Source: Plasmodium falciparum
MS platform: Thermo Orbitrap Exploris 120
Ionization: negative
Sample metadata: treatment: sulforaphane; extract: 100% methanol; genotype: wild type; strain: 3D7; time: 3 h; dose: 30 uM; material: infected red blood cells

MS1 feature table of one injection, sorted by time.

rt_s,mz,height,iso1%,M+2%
204,215.092,1.8e5,-,-
204,257.151,1.8e5,-,-
204,287.150,1.8e5,-,-
204,180.067,1.7e5,-,-
204,271.119,1.7e5,-,-
204,245.103,1.5e5,-,-
204,171.066,1.4e5,-,-
204,215.129,1.4e5,-,-
204,210.077,1.4e5,-,-
204,213.077,1.4e5,-,-
204,243.087,1.4e5,-,-
204,257.103,1.3e5,-,-
204,257.140,1.3e5,-,-
204,389.135,1.3e5,-,-
204,201.077,1.2e5,-,-
204,771.568,1.2e5,-,-
204,269.139,1.2e5,-,-
204,203.129,1.2e5,-,-
204,470.226,1.1e5,-,-
204,245.139,1.1e5,-,-
204,717.482,1.1e5,-,-
204,159.066,1.0e5,-,-
204,233.103,9.8e4,-,-
204,283.191,8.6e4,-,-
204,196.061,8.5e4,-,-
204,591.344,2.1e5,-,-
204,438.236,1.8e5,-,-
204,186.113,1.5e5,-,-
204,143.071,1.2e5,-,-
204,217.108,1.2e5,-,-
204,209.045,9.8e4,-,-
204,255.124,8.8e4,-,-
204,131.035,6.7e4,-,-
205,170.082,1.5e5,-,-
206,143.916,2.8e5,-,-
206,695.508,2.7e5,50,-
206,116.928,2.2e5,-,-
206,192.067,8.1e4,-,-
207,495.323,6.8e4,-,-
207,226.158,6.7e4,-,-
208,169.098,1.9e5,-,-
208,125.900,1.2e5,-,-
208,225.154,7.2e4,-,-
208,296.114,6.7e4,-,-
209,761.535,8.6e4,-,-
210,306.077,1.3e5,-,-
210,310.130,1.2e5,-,-
210,756.555,7.3e4,-,-
210,79.391,7.1e4,-,-
211,134.895,1.0e5,-,-
212,739.512,4.4e5,-,-
212,191.020,7.0e4,-,-
213,93.020,7.1e4,-,-
213,142.051,6.8e4,-,-
215,190.054,2.8e5,-,-
215,187.061,1.2e5,-,-
215,281.238,9.1e4,-,-
215,267.114,6.6e4,-,-
216,164.035,1.3e5,-,-
216,281.258,7.8e4,-,-
217,283.256,1.8e5,-,-
218,752.525,7.2e4,-,-
218,254.221,7.0e4,-,-
218,144.067,6.8e4,-,-
219,143.035,9.0e4,-,-
220,255.242,8.2e4,-,-
220,93.001,7.1e4,-,-
222,85.029,8.8e4,-,-
222,281.259,7.8e4,-,-
223,359.125,6.8e4,-,-
224,127.897,7.2e4,-,-
224,820.520,7.2e4,-,-
225,187.007,2.8e5,-,-
225,136.040,1.3e5,-,-
225,565.540,7.0e4,-,-
225,820.530,6.9e4,-,-
225,681.531,7.1e4,-,-
227,74.025,1.1e5,-,-
227,119.035,8.9e4,-,-
229,873.606,7.8e4,-,-
230,469.340,9.8e4,-,-
231,93.020,7.9e4,-,-
232,283.256,1.7e5,-,-
232,88.040,1.1e5,-,-
232,134.865,7.2e4,-,-
235,98.025,1.3e5,-,-
236,102.056,1.1e5,-,-
239,255.224,8.3e4,-,-
242,283.256,2.0e5,-,-
243,306.252,7.6e4,-,-
243,255.226,7.3e4,-,-
244,281.259,8.0e4,-,-
247,295.264,7.6e4,-,-
248,132.868,1.5e5,-,-
248,632.599,9.2e4,-,-
249,793.561,2.3e5,-,-
249,93.020,7.3e4,-,-
249,295.182,6.7e4,-,-
250,701.533,7.5e4,-,-
251,958.720,7.4e4,-,-
252,283.256,1.7e5,-,-
253,792.557,4.0e5,-,-
253,640.561,9.1e4,-,-
254,666.540,4.1e5,-,-
254,997.748,9.6e4,-,-
254,130.087,9.2e4,-,-
255,138.056,8.5e4,-,-
256,103.040,7.9e4,-,-
256,116.072,6.6e4,-,-
257,281.259,7.9e4,-,-
258,283.256,1.8e5,-,-
258,1033.748,1.2e5,-,-
258,619.587,7.8e4,-,-
259,768.556,4.1e5,-,-
259,105.936,8.5e4,-,-
260,353.049,1.1e5,-,-
260,91.040,8.2e4,-,-
260,726.545,7.2e4,-,-
263,130.051,8.1e4,-,-
263,92.022,7.9e4,-,-
264,82.729,1.7e5,-,-
264,1008.736,1.1e5,-,-
265,730.540,5.5e5,-,-
266,309.280,7.4e4,-,-
266,620.599,2.3e5,-,-
266,769.559,2.0e5,-,-
266,71.847,1.1e5,-,-
267,94.981,7.5e5,-,-
267,283.256,1.7e5,-,-
267,93.020,8.2e4,-,-
269,731.543,2.5e5,29,-
269,778.577,2.4e5,-,-
269,621.602,1.1e5,-,-
269,981.717,9.8e4,-,-
272,283.256,1.7e5,-,-
273,779.580,1.2e5,-,-
273,957.717,9.8e4,-,-
273,632.635,8.3e4,-,-
273,848.656,8.0e4,-,-
273,1034.751,7.8e4,-,-
274,758.571,1.1e5,-,-
276,82.729,2.0e5,-,-
276,90.010,1.6e5,-,-
276,752.555,8.5e4,-,-
276,1010.751,3.0e5,-,-
276,1035.763,1.6e5,-,-
276,700.529,1.6e5,-,-
276,672.630,9.3e4,-,-
276,675.649,7.0e4,-,-
277,983.732,4.0e5,70,-
277,649.634,3.0e5,-,-
277,1025.779,7.9e4,-,-
279,1036.767,1.2e5,-,-
280,648.631,5.5e5,-,-
281,1038.783,1.4e5,-,-
281,125.900,6.8e4,-,-
284,1009.748,4.2e5,-,-
284,987.755,2.3e5,-,-
284,667.543,1.3e5,-,-
284,848.655,8.1e4,-,-
284,770.567,7.5e4,-,-
286,1039.794,2.3e5,-,-
286,82.729,2.2e5,-,-
286,415.183,8.9e4,-,-
286,93.020,6.8e4,-,-
286,634.651,6.5e4,-,-
287,1012.767,7.4e5,-,-
287,998.751,6.5e4,-,-
289,1040.798,1.5e5,-,-
289,999.763,1.4e5,-,-
289,971.732,7.9e4,-,-
294,674.646,1.3e5,-,-
294,664.552,6.7e4,-,-
298,1013.777,5.4e5,61,-
298,1037.779,2.4e5,-,-
298,988.758,7.4e4,-,-
298,862.618,1.6e5,-,-
298,1041.804,6.9e4,-,-
299,82.841,8.7e4,-,-
300,1015.786,1.2e5,-,-
300,93.020,7.1e4,-,-
303,728.560,1.6e5,-,-
303,1000.767,9.5e4,-,-
304,77.013,2.4e5,-,-
306,863.620,8.9e4,-,-
306,829.608,6.6e4,-,-
309,185.155,7.8e4,-,-
310,283.256,1.1e5,-,-
312,279.192,6.7e4,-,-
314,641.573,2.4e5,51,-
323,93.020,7.2e4,-,-
326,533.389,6.6e4,-,-
327,114.936,6.2e5,-,-
327,309.175,7.5e4,-,-
328,123.902,4.9e5,-,-
328,165.041,3.2e5,-,-
328,313.078,1.6e5,-,-
329,125.900,1.8e5,-,-
330,132.929,2.4e5,-,-
330,130.931,5.0e5,-,-
